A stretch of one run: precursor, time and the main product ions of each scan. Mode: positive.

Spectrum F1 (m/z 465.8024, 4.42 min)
strong (>30%): 86.0998 110.0744 120.0841 130.0529 147.0796 178.1385 183.1527 211.1484 223.1608 251.1562 461.2967
medium (5-30%): 70.0684 84.0480 129.1055 131.0569 136.0785 138.0699 148.0825 184.1572 191.1223 206.1320 212.1506 219.1176 224.1650 252.1576 256.1494 260.1650 308.2022 319.2208 324.2351 330.2033 348.2106 393.2957 421.2899 433.3011 462.3002

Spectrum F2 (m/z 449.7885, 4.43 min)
strong (>30%): 86.0998 115.0894 120.0836 136.0791 198.1276 226.1241 355.1705 430.2653
medium (5-30%): 70.0691 72.0841 84.0471 101.0743 102.0579 116.0741 129.1059 132.1042 171.1533 183.1163 183.1510 195.1175 205.1012 207.1176 214.1354 217.1380 227.1088 231.1754 241.0865 245.1329 258.1150 318.1873 338.1433 342.1888 413.2408 427.2823 431.2689 441.2329

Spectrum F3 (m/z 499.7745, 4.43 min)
strong (>30%): 86.0996 120.0836 129.1057 136.0793 249.1644 334.1854
medium (5-30%): 70.0692 84.0468 84.0845 101.0731 102.0553 110.0749 115.0898 129.0688 132.1055 133.0637 137.0820 143.1199 193.1004 197.1335 198.1283 201.1287 217.1395 219.1543 226.1256 231.1283 242.1551 243.1403 247.1478 251.1579 263.1451 266.1309 277.1607 284.1466 355.1714 469.2552

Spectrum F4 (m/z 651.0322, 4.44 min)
strong (>30%): 120.0840 217.1388 219.1541 227.1080 247.1499
medium (5-30%): 70.0687 121.0873 129.1056 141.1059 169.1013 186.1284 199.1126 218.1414 220.1575 240.1402 243.1395 244.0990 245.1343 248.1529 316.1725 318.1883 326.1784 374.1800 462.2453 473.2491 544.9721 545.3054
weak (<5%): 216.1031 228.1112 327.1815 333.1998 443.2708 445.2544 471.2358 602.3641 629.3409

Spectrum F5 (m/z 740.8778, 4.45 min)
strong (>30%): 263.1451
medium (5-30%): 70.0689 166.0905 167.0865 185.0966 209.0967 217.1388 226.1604 233.1010 245.1344 261.0964 264.1484 326.1789 389.2277 588.3170 610.8344 611.3359 633.3526 714.3970 715.4001
weak (<5%): 120.0838 129.1057 181.1013 218.1418 227.1636 234.1037 358.1523 374.1796 392.1903 470.2874 479.7667 489.2460 585.3520 611.8375 634.3558 686.4000

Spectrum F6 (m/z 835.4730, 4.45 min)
strong (>30%): 193.1019 221.0972 243.1398 258.1144 334.1837 371.2014 373.2531 463.2295 591.2899 704.3755 705.3784 835.4723
medium (5-30%): 86.0998 132.1056 136.0791 214.1601 240.1029 242.1554 245.1917 335.1869 353.1905 355.2423 372.2032 417.2219 435.2331 445.2177 464.2326 480.2559 484.2878 502.2982 558.3043 563.2947 573.2784 592.2927 676.3804 687.3519

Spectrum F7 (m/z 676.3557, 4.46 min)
strong (>30%): 263.1451
medium (5-30%): 70.0695 104.0553 120.0835 129.1044 136.0797 166.0888 181.1008 197.1341 201.1132 209.0979 213.1284 217.1409 219.1540 226.1607 229.1049 245.1341 247.1487 264.1490 326.1783 360.2004 376.1778 389.2265 417.2291 466.7715 536.2953 633.3556
weak (<5%): 86.1008 169.1385 218.1452 227.1090 261.1279 371.2143 473.2382 489.2440 676.3566

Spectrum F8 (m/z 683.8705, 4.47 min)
strong (>30%): 120.0841 217.1387 219.1545 227.1082 247.1499 326.1789
medium (5-30%): 121.0874 129.1057 141.1060 169.1013 186.1284 199.1125 220.1575 245.1341 248.1531 276.1616 298.1824 316.1726 318.1886 327.1814 333.1882 374.1798 403.2173 403.7187 445.2548 471.2343 473.2501 480.2563 525.2806 525.7819 560.7994 561.3016 570.3045 579.3267 658.3699
weak (<5%): 218.1416

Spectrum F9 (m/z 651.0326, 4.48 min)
strong (>30%): 120.0840 217.1385 219.1541 227.1076 247.1503
medium (5-30%): 70.0687 121.0882 129.1059 141.1060 169.1017 186.1286 199.1132 218.1427 220.1580 240.1367 244.0986 245.1347 246.1364 248.1544 298.1823 318.1894 326.1800 445.2523
weak (<5%): 197.1344 216.1051 228.1091 243.1402 316.1729 327.1808 333.2013 374.1793 443.2694 462.2422 471.2380 473.2469 629.3406

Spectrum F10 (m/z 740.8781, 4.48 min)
strong (>30%): 263.1451
medium (5-30%): 70.0689 120.0847 129.1053 166.0901 167.0858 185.0966 209.0964 217.1385 218.1428 219.1527 226.1602 233.1009 245.1342 261.0970 264.1479 326.1780 389.2270 489.2464 585.3486 588.3167 610.8328 611.3372 633.3528 714.3972 715.4030
weak (<5%): 136.0789 169.1383 197.1337 226.1246 227.1621 247.1505 340.1396 358.1506 361.2337 470.2849

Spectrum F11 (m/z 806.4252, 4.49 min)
strong (>30%): 227.1081 326.1787 491.2614 806.4252
medium (5-30%): 120.0840 141.1058 169.1012 199.1127 217.1387 228.1109 245.1343 265.1607 298.1677 316.1725 327.1816 374.1797 397.2175 413.2279 471.2345 473.2500 492.2644 542.2731 613.3487 638.3325 641.3434 642.3469 735.3858
weak (<5%): 166.0905 229.1227 445.2553 493.2662 514.2797 543.2758 570.3052 614.3506 639.3352

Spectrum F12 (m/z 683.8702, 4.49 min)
strong (>30%): 120.0840 217.1386 219.1544 227.1080 247.1499 326.1787
medium (5-30%): 121.0874 129.1055 141.1055 169.1014 186.1284 199.1124 218.1416 220.1575 245.1341 248.1529 276.1620 298.1820 316.1723 318.1881 327.1812 333.1881 374.1796 403.2172 403.7194 445.2547 471.2343 473.2501 480.2564 525.2800 525.7814 560.7997 561.3015 570.3044 579.3267 658.3693

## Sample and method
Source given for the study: food metagenome
Instrument: maXis
Study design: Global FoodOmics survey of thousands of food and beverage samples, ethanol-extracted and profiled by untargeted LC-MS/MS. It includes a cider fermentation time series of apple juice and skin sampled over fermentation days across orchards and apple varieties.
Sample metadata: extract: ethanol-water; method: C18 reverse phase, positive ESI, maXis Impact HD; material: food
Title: GFOP - Food - Plate1-26;28
Tags: Food, Global FoodOmics, GFOP, Beverage
Repository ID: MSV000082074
